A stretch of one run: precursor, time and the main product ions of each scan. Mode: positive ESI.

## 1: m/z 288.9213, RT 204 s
90.977; 100
220.934; 35
226.180; 26

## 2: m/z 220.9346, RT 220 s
90.977; 100
152.071; 11
180.102; 41

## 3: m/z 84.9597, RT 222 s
81.963; 4
84.960; 100

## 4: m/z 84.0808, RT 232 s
78.323; 4
84.081; 100

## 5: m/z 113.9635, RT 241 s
86.060; 22
90.948; 100
91.001; 6
91.057; 20
96.081; 5
108.958; 28
113.964; 20

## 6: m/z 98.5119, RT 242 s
87.004; 100
90.948; 17
96.009; 15

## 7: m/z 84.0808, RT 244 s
84.045; 100
84.056; 13
84.081; 39

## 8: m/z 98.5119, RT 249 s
77.999; 4
81.045; 5
87.004; 100
90.948; 14
96.009; 7

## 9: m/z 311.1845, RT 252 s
86.097; 12
164.079; 12
206.126; 13
209.117; 100
237.112; 87
255.122; 25
293.175; 4
311.184; 15

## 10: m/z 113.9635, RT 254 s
79.055; 4
86.060; 27
90.948; 100
91.001; 14
91.057; 21
96.081; 5
108.958; 29
113.964; 30

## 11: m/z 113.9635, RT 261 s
86.060; 32
90.948; 100
91.001; 7
91.057; 22
108.958; 28
113.964; 23

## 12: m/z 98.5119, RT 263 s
87.004; 100
90.948; 19
96.009; 7

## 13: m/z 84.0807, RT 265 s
84.044; 100
84.056; 17
84.081; 51

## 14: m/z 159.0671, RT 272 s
90.977; 100
114.055; 11
117.960; 7
128.951; 6
135.945; 7
146.961; 9
159.068; 49

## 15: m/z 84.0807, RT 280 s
84.044; 100
84.056; 16
84.081; 57

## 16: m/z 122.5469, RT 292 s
79.018; 100
88.023; 51

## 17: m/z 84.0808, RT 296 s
84.044; 100
84.056; 14
84.081; 62

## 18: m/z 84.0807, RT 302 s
80.838; 7
84.081; 100

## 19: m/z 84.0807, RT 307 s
84.045; 100
84.055; 22
84.081; 65

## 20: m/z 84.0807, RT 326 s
76.503; 5
84.081; 100

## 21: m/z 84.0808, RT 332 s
79.703; 7
84.081; 100

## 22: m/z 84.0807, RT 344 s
75.737; 5
84.081; 100

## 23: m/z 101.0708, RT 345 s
101.035; 30
101.071; 100
101.079; 25
101.108; 9
101.115; 6

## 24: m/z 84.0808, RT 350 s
80.690; 6
84.081; 100

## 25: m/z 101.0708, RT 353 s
83.210; 5
101.071; 100

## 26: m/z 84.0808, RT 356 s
84.045; 100
84.056; 13
84.081; 24

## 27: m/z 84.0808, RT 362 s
81.163; 3
84.081; 100

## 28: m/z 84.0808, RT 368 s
84.044; 100
84.081; 40

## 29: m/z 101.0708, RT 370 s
95.102; 4
101.071; 100

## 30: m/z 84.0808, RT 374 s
84.045; 100
84.056; 16
84.081; 45

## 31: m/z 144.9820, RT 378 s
100.112; 27
103.956; 10
121.966; 100
144.982; 8

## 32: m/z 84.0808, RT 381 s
84.045; 100
84.056; 15
84.081; 57

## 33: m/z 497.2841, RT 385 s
89.060; 20
133.086; 7
163.111; 5
429.297; 100
441.215; 5
480.396; 4
497.278; 29

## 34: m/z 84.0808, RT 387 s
75.125; 5
84.081; 100

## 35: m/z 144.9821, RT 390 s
100.112; 25
103.956; 10
121.966; 100
144.982; 8

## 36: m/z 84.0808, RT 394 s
84.044; 100
84.056; 31
84.064; 18
84.081; 91

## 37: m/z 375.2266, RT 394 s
90.977; 10
333.089; 83
375.227; 100

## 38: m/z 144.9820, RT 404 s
100.112; 23
103.955; 11
121.966; 100
144.982; 7

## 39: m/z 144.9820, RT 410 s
100.112; 20
103.956; 11
121.966; 100
144.982; 8

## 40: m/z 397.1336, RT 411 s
105.070; 57
106.073; 36
119.085; 3
133.065; 11
154.078; 6
178.985; 3
274.981; 2
369.023; 15
397.134; 100

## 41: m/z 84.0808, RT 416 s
84.045; 57
84.056; 38
84.064; 24
84.081; 100

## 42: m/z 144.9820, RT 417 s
100.112; 25
103.956; 11
121.966; 100
144.982; 7

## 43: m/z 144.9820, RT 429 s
100.112; 19
103.956; 11
121.966; 100
144.982; 8

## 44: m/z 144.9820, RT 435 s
100.112; 18
103.956; 10
121.966; 100
144.982; 8

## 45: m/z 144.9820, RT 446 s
100.112; 16
103.956; 10
121.966; 100
144.982; 9

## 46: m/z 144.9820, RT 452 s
100.112; 16
103.955; 11
121.966; 100
144.982; 8

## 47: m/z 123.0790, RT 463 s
82.053; 100
123.080; 11

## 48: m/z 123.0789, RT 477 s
82.053; 100
123.080; 11

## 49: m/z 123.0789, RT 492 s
82.053; 100
123.081; 12

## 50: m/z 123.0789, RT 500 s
82.053; 100
123.080; 14

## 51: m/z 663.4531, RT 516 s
327.078; 25
383.141; 47
439.203; 68
495.266; 100
551.328; 45
607.391; 29
663.453; 7

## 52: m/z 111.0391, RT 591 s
79.018; 8
87.004; 22
88.004; 100
97.010; 54

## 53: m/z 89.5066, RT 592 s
77.999; 8
87.004; 100

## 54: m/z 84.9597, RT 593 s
84.911; 2
84.960; 100
85.040; 10
85.048; 1
85.076; 6

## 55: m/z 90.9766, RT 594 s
79.018; 100
88.023; 53

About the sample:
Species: Homo sapiens
Acquired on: Q Exactive
Run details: clinical group: no disease reported; extract: methanol-water (1:1); method: C18 reverse phase, ESI positive, Q Exactive; material: tooth powder
Data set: phase2 1000 teeth
MassIVE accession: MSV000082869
